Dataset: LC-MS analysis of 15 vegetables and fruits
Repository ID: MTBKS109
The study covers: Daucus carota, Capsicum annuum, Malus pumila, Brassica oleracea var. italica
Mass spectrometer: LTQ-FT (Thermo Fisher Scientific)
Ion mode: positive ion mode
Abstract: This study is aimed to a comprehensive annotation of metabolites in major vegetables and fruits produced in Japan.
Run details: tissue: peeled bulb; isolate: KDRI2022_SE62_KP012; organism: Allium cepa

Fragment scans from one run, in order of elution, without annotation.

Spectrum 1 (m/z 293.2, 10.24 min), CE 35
+ [up to 5%]:
237.1, 275.2
++ [5 to 25%]:
130.0, 246.9
++++ [over 60%]:
147.0

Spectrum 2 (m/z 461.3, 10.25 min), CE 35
++++ [over 60%]:
315.2

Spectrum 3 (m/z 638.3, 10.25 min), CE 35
++++ [over 60%]:
492.1

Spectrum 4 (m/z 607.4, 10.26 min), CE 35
++ [5 to 25%]:
399.2, 489.3, 516.4, 521.5, 561.0
+++ [25 to 60%]:
460.3, 484.4, 524.9
++++ [over 60%]:
461.1, 533.8

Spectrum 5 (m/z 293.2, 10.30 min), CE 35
+ [up to 5%]:
246.9, 275.1
++ [5 to 25%]:
129.9
++++ [over 60%]:
147.0

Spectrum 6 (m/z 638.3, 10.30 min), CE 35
+ [up to 5%]:
346.0, 474.2
++++ [over 60%]:
492.1

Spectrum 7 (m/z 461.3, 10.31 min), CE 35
++++ [over 60%]:
315.3

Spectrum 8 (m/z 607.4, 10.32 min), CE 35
++ [5 to 25%]:
312.2, 315.4, 426.3, 443.1, 452.4, 575.9, 583.7, 597.9
+++ [25 to 60%]:
588.9
++++ [over 60%]:
461.0

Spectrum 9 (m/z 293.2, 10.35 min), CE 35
++ [5 to 25%]:
129.9
++++ [over 60%]:
147.0

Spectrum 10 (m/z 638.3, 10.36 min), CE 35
+ [up to 5%]:
346.2, 474.0
++++ [over 60%]:
492.1

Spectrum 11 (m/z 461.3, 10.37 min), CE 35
++++ [over 60%]:
315.2

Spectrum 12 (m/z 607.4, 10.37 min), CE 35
++ [5 to 25%]:
499.4, 509.2, 534.7, 546.6, 571.7, 583.0, 589.3
+++ [25 to 60%]:
315.3, 460.6
++++ [over 60%]:
461.3

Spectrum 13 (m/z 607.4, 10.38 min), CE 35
++++ [over 60%]:
463.3

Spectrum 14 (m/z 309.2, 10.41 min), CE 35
+ [up to 5%]:
147.0
++ [5 to 25%]:
225.1
+++ [25 to 60%]:
273.1
++++ [over 60%]:
291.1

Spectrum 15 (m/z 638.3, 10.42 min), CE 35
+ [up to 5%]:
346.2, 347.2, 475.0
+++ [25 to 60%]:
492.1
++++ [over 60%]:
493.2

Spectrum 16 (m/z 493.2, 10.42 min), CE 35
+ [up to 5%]:
302.3, 303.1, 348.3, 385.1
++ [5 to 25%]:
328.7, 331.3, 346.2, 373.2, 475.2
++++ [over 60%]:
347.2

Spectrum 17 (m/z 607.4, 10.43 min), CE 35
++++ [over 60%]:
463.2

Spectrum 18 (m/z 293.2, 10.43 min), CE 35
++ [5 to 25%]:
182.8, 196.3, 220.3, 228.4, 267.1, 279.2
++++ [over 60%]:
146.9, 148.0, 249.0, 276.1

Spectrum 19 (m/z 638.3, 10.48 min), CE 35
+ [up to 5%]:
347.3, 475.2, 538.3, 553.4
++ [5 to 25%]:
492.0, 555.3
++++ [over 60%]:
493.1

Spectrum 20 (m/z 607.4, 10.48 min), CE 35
+ [up to 5%]:
525.2
++++ [over 60%]:
463.3

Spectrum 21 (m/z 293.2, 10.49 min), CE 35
++ [5 to 25%]:
165.0, 173.3, 236.1, 247.9, 252.3, 266.0
+++ [25 to 60%]:
147.1, 148.0
++++ [over 60%]:
249.1, 276.0

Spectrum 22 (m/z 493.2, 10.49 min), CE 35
+ [up to 5%]:
303.2, 385.3, 457.1
++ [5 to 25%]:
302.3, 346.0, 373.1, 475.1
+++ [25 to 60%]:
331.2, 409.0
++++ [over 60%]:
347.1

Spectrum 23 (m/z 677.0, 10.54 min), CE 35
+ [up to 5%]:
490.7
++ [5 to 25%]:
440.9, 492.3, 493.0, 531.1, 575.1
+++ [25 to 60%]:
591.1, 592.1
++++ [over 60%]:
530.0, 593.1

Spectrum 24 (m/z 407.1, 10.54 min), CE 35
++++ [over 60%]:
223.0

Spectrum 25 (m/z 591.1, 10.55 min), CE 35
+++ [25 to 60%]:
223.0
++++ [over 60%]:
407.1

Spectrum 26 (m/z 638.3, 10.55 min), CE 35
+ [up to 5%]:
346.2, 347.1, 347.9, 475.2
++ [5 to 25%]:
455.1, 553.3
+++ [25 to 60%]:
492.0, 555.2
++++ [over 60%]:
493.1

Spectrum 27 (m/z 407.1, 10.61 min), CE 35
++++ [over 60%]:
223.0

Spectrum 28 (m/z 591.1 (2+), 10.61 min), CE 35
+++ [25 to 60%]:
223.0
++++ [over 60%]:
407.0

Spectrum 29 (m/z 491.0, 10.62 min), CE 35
+ [up to 5%]:
306.9
++ [5 to 25%]:
223.0
++++ [over 60%]:
407.0

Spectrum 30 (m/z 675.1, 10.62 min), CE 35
++ [5 to 25%]:
407.1, 490.8
++++ [over 60%]:
591.0

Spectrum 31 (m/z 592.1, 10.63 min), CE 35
+ [up to 5%]:
508.0
++ [5 to 25%]:
224.1
+++ [25 to 60%]:
223.0
++++ [over 60%]:
407.1, 408.1

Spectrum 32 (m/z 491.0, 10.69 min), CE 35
+ [up to 5%]:
223.0
++++ [over 60%]:
407.0

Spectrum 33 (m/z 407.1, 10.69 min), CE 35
++++ [over 60%]:
222.9

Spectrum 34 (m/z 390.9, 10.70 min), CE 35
++ [5 to 25%]:
207.0
+++ [25 to 60%]:
223.0
++++ [over 60%]:
306.9

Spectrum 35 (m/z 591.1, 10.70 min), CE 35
+++ [25 to 60%]:
223.0
++++ [over 60%]:
407.0

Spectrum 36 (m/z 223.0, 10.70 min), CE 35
+ [up to 5%]:
153.0, 177.1, 205.3
++ [5 to 25%]:
209.2
++++ [over 60%]:
207.0

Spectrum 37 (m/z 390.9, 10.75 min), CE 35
++ [5 to 25%]:
207.0
+++ [25 to 60%]:
223.0
++++ [over 60%]:
306.9

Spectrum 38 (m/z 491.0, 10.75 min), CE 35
+ [up to 5%]:
223.0
++++ [over 60%]:
407.0

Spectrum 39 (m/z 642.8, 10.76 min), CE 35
++ [5 to 25%]:
390.9, 474.8
++++ [over 60%]:
558.6

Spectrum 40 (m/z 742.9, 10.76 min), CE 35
+ [up to 5%]:
407.1
++ [5 to 25%]:
490.9, 574.8
++++ [over 60%]:
658.7

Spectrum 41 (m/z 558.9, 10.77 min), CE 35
++ [5 to 25%]:
223.0, 307.0
++++ [over 60%]:
390.8, 474.7

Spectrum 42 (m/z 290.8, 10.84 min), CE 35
++++ [over 60%]:
206.7

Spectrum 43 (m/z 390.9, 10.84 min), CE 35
+ [up to 5%]:
207.0
+++ [25 to 60%]:
222.9
++++ [over 60%]:
306.8

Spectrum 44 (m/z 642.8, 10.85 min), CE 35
+ [up to 5%]:
306.9, 506.7
++ [5 to 25%]:
335.4, 390.8, 474.5, 556.6
++++ [over 60%]:
558.6

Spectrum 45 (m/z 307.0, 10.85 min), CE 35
++++ [over 60%]:
222.9

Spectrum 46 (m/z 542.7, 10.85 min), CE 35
+ [up to 5%]:
390.8
++ [5 to 25%]:
290.7, 374.7, 386.7
++++ [over 60%]:
458.5

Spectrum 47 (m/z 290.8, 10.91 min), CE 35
+ [up to 5%]:
122.8
++++ [over 60%]:
206.8

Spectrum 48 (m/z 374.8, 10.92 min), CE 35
+ [up to 5%]:
206.9, 306.8
++ [5 to 25%]:
222.9
++++ [over 60%]:
290.7

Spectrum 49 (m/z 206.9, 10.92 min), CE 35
++++ [over 60%]:
122.7

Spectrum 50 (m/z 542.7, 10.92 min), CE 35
++ [5 to 25%]:
290.7, 374.7
++++ [over 60%]:
458.5

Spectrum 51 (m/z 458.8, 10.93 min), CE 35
++ [5 to 25%]:
206.8
+++ [25 to 60%]:
374.6
++++ [over 60%]:
290.8

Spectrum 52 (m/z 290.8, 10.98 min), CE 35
+ [up to 5%]:
122.8
++++ [over 60%]:
206.7

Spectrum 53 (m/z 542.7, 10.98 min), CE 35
++ [5 to 25%]:
290.7, 374.6
++++ [over 60%]:
458.5

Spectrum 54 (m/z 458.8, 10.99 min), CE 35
++ [5 to 25%]:
206.8, 374.1, 374.8
++++ [over 60%]:
290.7

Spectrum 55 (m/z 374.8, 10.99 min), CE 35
++ [5 to 25%]:
223.0, 356.9
++++ [over 60%]:
290.7

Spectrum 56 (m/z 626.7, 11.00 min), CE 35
+ [up to 5%]:
223.0, 290.6, 471.1, 543.1
++ [5 to 25%]:
458.5, 541.3
++++ [over 60%]:
542.5

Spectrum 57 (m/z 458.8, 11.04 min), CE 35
+ [up to 5%]:
374.2
++ [5 to 25%]:
206.8
+++ [25 to 60%]:
374.8
++++ [over 60%]:
290.8

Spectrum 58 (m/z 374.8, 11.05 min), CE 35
+ [up to 5%]:
223.0
++ [5 to 25%]:
356.9
++++ [over 60%]:
290.7

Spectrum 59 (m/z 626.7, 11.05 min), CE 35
+ [up to 5%]:
290.8
++ [5 to 25%]:
458.4, 472.0
+++ [25 to 60%]:
542.1
++++ [over 60%]:
542.7

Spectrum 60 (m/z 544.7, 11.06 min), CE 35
+ [up to 5%]:
374.6, 376.6
++ [5 to 25%]:
290.8, 292.8, 458.5
++++ [over 60%]:
460.4

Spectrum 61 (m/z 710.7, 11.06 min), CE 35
+ [up to 5%]:
623.8, 664.6
++ [5 to 25%]:
290.7, 458.6, 542.0
+++ [25 to 60%]:
625.8, 626.5
++++ [over 60%]:
542.7

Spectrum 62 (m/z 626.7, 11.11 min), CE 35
+ [up to 5%]:
458.0
++ [5 to 25%]:
458.6
++++ [over 60%]:
542.5

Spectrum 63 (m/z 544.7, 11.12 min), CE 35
+ [up to 5%]:
374.7
++ [5 to 25%]:
290.7, 292.8, 376.5, 458.6, 459.9
++++ [over 60%]:
460.5

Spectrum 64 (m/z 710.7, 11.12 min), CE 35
+ [up to 5%]:
290.8, 411.9
++ [5 to 25%]:
401.4, 411.2, 458.5, 623.8
+++ [25 to 60%]:
542.1, 626.5
++++ [over 60%]:
542.7, 625.7

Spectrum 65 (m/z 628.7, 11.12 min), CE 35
+ [up to 5%]:
471.9
++ [5 to 25%]:
458.5, 460.5, 473.1, 542.4
++++ [over 60%]:
544.5

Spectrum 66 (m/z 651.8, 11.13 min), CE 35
+ [up to 5%]:
458.1, 483.5
++ [5 to 25%]:
519.0, 521.6, 567.4, 568.0, 591.8
++++ [over 60%]:
605.6

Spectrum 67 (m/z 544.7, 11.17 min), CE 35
+ [up to 5%]:
374.6
++ [5 to 25%]:
290.8, 292.8, 376.5, 458.5
++++ [over 60%]:
460.5

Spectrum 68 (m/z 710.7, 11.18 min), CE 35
+ [up to 5%]:
374.5, 604.5, 650.6, 663.8, 687.3
++ [5 to 25%]:
290.9, 458.5, 626.4
+++ [25 to 60%]:
625.7
++++ [over 60%]:
542.4

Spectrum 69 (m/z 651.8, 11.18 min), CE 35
+ [up to 5%]:
400.0, 437.8, 483.7, 489.8, 606.2
++ [5 to 25%]:
518.9, 521.5, 565.7
++++ [over 60%]:
567.7, 605.6

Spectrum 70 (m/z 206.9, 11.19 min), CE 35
++++ [over 60%]:
122.7

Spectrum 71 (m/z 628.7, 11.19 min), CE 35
+ [up to 5%]:
292.7, 392.2, 499.1, 505.9, 545.3, 582.5
++ [5 to 25%]:
460.5, 541.8, 543.2
++++ [over 60%]:
544.5

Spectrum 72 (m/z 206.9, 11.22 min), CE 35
++++ [over 60%]:
122.8

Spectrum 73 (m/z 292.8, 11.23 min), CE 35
+++ [25 to 60%]:
206.8
++++ [over 60%]:
208.7

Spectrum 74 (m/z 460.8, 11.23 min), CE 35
++ [5 to 25%]:
206.8, 208.8, 374.5, 376.0
+++ [25 to 60%]:
290.7, 376.6
++++ [over 60%]:
292.7

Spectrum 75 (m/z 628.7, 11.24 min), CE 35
++ [5 to 25%]:
231.9, 373.0, 511.0, 543.6, 620.4
+++ [25 to 60%]:
462.7, 522.4, 542.3, 581.9
++++ [over 60%]:
544.6

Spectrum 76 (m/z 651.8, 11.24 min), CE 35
++ [5 to 25%]:
420.5, 458.0, 484.0, 519.3, 566.0, 613.5, 628.3, 629.3
+++ [25 to 60%]:
605.8
++++ [over 60%]:
567.7

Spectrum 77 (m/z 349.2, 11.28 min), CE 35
++ [5 to 25%]:
213.0, 251.0
++++ [over 60%]:
175.0

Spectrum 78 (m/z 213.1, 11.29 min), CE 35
++ [5 to 25%]:
195.1
++++ [over 60%]:
196.0

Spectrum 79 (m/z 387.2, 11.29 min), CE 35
++ [5 to 25%]:
195.9
++++ [over 60%]:
212.9

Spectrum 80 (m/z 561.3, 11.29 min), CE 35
+ [up to 5%]:
542.8
++ [5 to 25%]:
213.0
++++ [over 60%]:
386.9

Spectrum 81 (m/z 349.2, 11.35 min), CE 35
++++ [over 60%]:
175.0

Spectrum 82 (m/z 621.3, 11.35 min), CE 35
+ [up to 5%]:
410.6, 606.7
++ [5 to 25%]:
429.0, 584.7, 602.7
++++ [over 60%]:
446.8, 522.9

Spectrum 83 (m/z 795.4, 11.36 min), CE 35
+ [up to 5%]:
696.3, 776.8
++ [5 to 25%]:
446.8, 522.9
+++ [25 to 60%]:
697.0
++++ [over 60%]:
620.7

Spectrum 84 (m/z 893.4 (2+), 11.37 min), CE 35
+ [up to 5%]:
522.8, 805.6, 844.0
++ [5 to 25%]:
620.9, 696.9, 718.7
++++ [over 60%]:
794.8

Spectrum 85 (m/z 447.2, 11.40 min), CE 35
+ [up to 5%]:
128.9, 395.4
++ [5 to 25%]:
310.6, 428.8
+++ [25 to 60%]:
175.1
++++ [over 60%]:
349.0

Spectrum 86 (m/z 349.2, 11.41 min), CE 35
+ [up to 5%]:
213.0, 251.0
++++ [over 60%]:
175.0

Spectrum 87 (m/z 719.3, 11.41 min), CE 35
++ [5 to 25%]:
522.9, 620.3
++++ [over 60%]:
620.9

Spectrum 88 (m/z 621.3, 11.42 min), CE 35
++ [5 to 25%]:
349.0, 428.7, 602.6
++++ [over 60%]:
446.8, 522.9

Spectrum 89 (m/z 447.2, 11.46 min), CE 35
+ [up to 5%]:
285.0, 327.1, 345.3, 387.0
++ [5 to 25%]:
310.9, 348.3
+++ [25 to 60%]:
175.1, 428.7
++++ [over 60%]:
349.1

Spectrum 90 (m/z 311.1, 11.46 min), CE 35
+ [up to 5%]:
175.1
++ [5 to 25%]:
292.8
++++ [over 60%]:
213.0

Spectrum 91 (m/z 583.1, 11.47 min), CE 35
+ [up to 5%]:
450.9
++ [5 to 25%]:
387.1
++++ [over 60%]:
484.9

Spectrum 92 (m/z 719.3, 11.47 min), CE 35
+ [up to 5%]:
447.0
++ [5 to 25%]:
522.8
++++ [over 60%]:
620.7

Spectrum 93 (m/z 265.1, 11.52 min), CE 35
+ [up to 5%]:
229.1
++ [5 to 25%]:
144.0, 247.1
+++ [25 to 60%]:
121.9
++++ [over 60%]:
133.0

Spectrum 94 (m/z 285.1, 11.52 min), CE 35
++ [5 to 25%]:
267.0
++++ [over 60%]:
156.0

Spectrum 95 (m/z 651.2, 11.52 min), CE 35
++ [5 to 25%]:
341.3, 353.0, 375.3, 391.0, 471.0, 518.8
+++ [25 to 60%]:
343.0
++++ [over 60%]:
553.0

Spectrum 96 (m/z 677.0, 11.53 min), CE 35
+++ [25 to 60%]:
289.4, 545.0, 576.1, 659.3
++++ [over 60%]:
337.5, 461.0, 579.1, 615.0

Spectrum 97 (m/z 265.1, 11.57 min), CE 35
+ [up to 5%]:
144.0, 247.1
++ [5 to 25%]:
121.9
++++ [over 60%]:
132.9

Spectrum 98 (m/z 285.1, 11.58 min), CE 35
++ [5 to 25%]:
267.1
++++ [over 60%]:
155.9

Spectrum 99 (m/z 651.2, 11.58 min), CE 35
+++ [25 to 60%]:
425.9, 559.1
++++ [over 60%]:
338.8, 343.3, 349.1, 357.1, 470.7, 518.9, 553.0, 607.7

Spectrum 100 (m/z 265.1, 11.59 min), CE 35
++ [5 to 25%]:
84.8, 98.9, 121.9, 122.9, 126.9
+++ [25 to 60%]:
86.9, 132.9, 134.0, 248.0
++++ [over 60%]:
103.9

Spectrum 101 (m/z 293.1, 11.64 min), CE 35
+ [up to 5%]:
275.1
++ [5 to 25%]:
130.0
++++ [over 60%]:
147.0

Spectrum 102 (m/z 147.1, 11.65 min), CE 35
++++ [over 60%]:
129.9

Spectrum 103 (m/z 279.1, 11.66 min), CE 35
++ [5 to 25%]:
181.1, 196.3, 200.9, 215.1, 233.1, 237.2, 243.0, 259.1, 262.2
++++ [over 60%]:
261.1

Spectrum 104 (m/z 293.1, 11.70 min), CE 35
++ [5 to 25%]:
129.9
++++ [over 60%]:
146.9

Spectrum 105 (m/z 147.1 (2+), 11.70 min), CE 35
++++ [over 60%]:
129.9

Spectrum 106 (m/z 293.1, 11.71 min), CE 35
+ [up to 5%]:
129.9, 130.9, 232.9, 276.9, 284.8
++ [5 to 25%]:
161.9, 249.0, 276.2
++++ [over 60%]:
146.9, 148.0

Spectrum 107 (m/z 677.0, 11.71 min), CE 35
++ [5 to 25%]:
351.5, 394.4
+++ [25 to 60%]:
375.0, 511.7, 658.5, 659.6
++++ [over 60%]:
642.5

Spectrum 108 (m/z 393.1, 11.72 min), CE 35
+ [up to 5%]:
151.1, 210.3, 213.1, 295.4, 348.8, 374.7
++ [5 to 25%]:
130.0, 247.2, 365.1
++++ [over 60%]:
147.0

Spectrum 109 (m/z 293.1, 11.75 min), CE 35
++ [5 to 25%]:
130.0
++++ [over 60%]:
146.9

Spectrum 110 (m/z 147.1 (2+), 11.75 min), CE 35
++++ [over 60%]:
129.9

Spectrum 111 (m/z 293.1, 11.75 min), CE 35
+ [up to 5%]:
131.0, 161.9, 276.1
++ [5 to 25%]:
130.0
++++ [over 60%]:
147.0, 148.0

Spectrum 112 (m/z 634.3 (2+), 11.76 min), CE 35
++++ [over 60%]:
260.1, 308.6, 535.8

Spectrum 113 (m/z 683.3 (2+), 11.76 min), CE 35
++++ [over 60%]:
536.5

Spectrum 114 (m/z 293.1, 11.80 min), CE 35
+ [up to 5%]:
162.0, 249.0, 276.2
++ [5 to 25%]:
129.9, 131.0
++++ [over 60%]:
146.9, 147.9

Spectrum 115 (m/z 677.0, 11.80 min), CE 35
++ [5 to 25%]:
467.3, 502.2, 530.3, 544.0, 547.4
+++ [25 to 60%]:
578.9, 640.8
++++ [over 60%]:
511.8, 666.5

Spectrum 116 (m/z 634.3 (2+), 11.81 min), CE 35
++ [5 to 25%]:
307.4
+++ [25 to 60%]:
282.4, 617.5
++++ [over 60%]:
636.6

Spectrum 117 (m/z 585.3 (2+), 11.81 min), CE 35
++ [5 to 25%]:
323.2, 339.0, 381.3, 420.9, 439.1, 468.0, 488.1, 493.2
+++ [25 to 60%]:
423.1
++++ [over 60%]:
487.1

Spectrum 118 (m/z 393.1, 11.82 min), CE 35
+ [up to 5%]:
247.0, 325.2, 337.1, 358.2, 375.2
++ [5 to 25%]:
130.0
++++ [over 60%]:
147.0
